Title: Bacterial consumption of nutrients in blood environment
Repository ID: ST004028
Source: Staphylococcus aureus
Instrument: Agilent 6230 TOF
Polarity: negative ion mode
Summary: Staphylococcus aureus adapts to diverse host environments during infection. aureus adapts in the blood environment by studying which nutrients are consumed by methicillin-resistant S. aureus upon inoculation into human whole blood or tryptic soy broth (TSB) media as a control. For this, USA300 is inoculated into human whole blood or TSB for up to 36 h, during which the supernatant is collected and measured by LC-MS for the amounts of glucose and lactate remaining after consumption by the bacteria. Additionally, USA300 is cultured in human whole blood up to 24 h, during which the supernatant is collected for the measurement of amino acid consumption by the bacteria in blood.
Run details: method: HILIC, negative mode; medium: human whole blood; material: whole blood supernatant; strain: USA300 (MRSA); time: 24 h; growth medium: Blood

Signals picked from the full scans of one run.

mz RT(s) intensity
898.737 508 6.9e3
856.754 509 2.0e4
992.725 512 9.8e3
1076.687 512 8.5e3
1144.667 513 7.0e3
942.720 515 6.8e3
486.869 516 7.7e3
774.793 517 8.0e3
916.736 517 6.7e3
780.767 518 7.2e3
1018.696 518 6.7e3
848.753 519 7.8e3
1060.710 520 7.3e3
654.815 520 7.2e3
926.743 521 6.0e3
858.758 522 8.8e3
842.778 522 6.3e3
773.796 523 7.2e3
212.954 523 6.6e3
908.765 526 1.3e4
746.788 526 1.0e4
706.807 526 9.2e3
704.805 527 3.0e4
1021.635 529 1.1e4
696.804 529 8.1e3
1024.691 530 6.4e3
136.984 531 1.0e4
301.065 531 8.1e3
145.976 531 6.6e3
111.858 532 7.4e3
689.834 532 6.4e3
722.797 533 7.7e3
705.809 533 7.4e3
757.816 533 6.5e3
1044.731 534 6.2e3
892.787 535 8.6e3
622.844 535 7.7e3
688.831 536 2.9e4
604.870 536 2.7e4
824.804 536 1.5e4
740.842 536 1.1e4
678.802 536 1.0e4
690.831 536 6.4e3
976.749 537 9.2e3
401.914 537 5.9e3
662.828 538 1.1e4
588.895 538 1.0e4
798.800 538 8.4e3
339.223 538 8.1e3
646.853 539 7.6e3
1024.687 539 7.0e3
710.755 539 6.2e3
756.818 540 2.2e4
730.814 540 9.6e3
882.761 540 7.2e3
672.856 541 2.0e4
814.775 541 9.0e3
390.880 541 8.0e3
866.781 541 6.7e3
554.857 542 7.8e3
385.938 542 6.3e3
792.853 542 6.2e3
714.838 543 6.8e3
621.849 543 6.3e3
452.922 544 1.8e4
553.863 544 6.2e3
154.974 545 1.1e4
402.910 545 6.2e3
216.933 546 2.2e4
182.986 546 7.3e3
458.868 546 7.1e3
832.774 546 6.3e3
306.918 546 6.0e3
610.817 547 9.3e3
808.826 547 7.4e3
594.842 548 8.8e3
526.856 548 7.8e3
764.787 548 7.3e3
218.934 549 1.7e4
1038.000 549 8.4e3
542.830 550 8.3e3
111.864 551 7.9e3
694.778 556 8.6e3
790.767 556 7.1e3
298.151 557 1.4e4
521.913 558 6.8e3
265.942 559 7.4e3
204.087 559 6.8e3
402.915 560 6.1e3
362.941 561 6.1e3
616.907 562 7.7e3
480.131 562 7.5e3
366.138 563 2.4e4
480.933 563 1.1e4
396.973 563 9.0e3
800.803 563 8.0e3
124.988 563 6.7e3
852.811 563 6.6e3
340.062 563 6.0e3
260.997 564 2.3e4
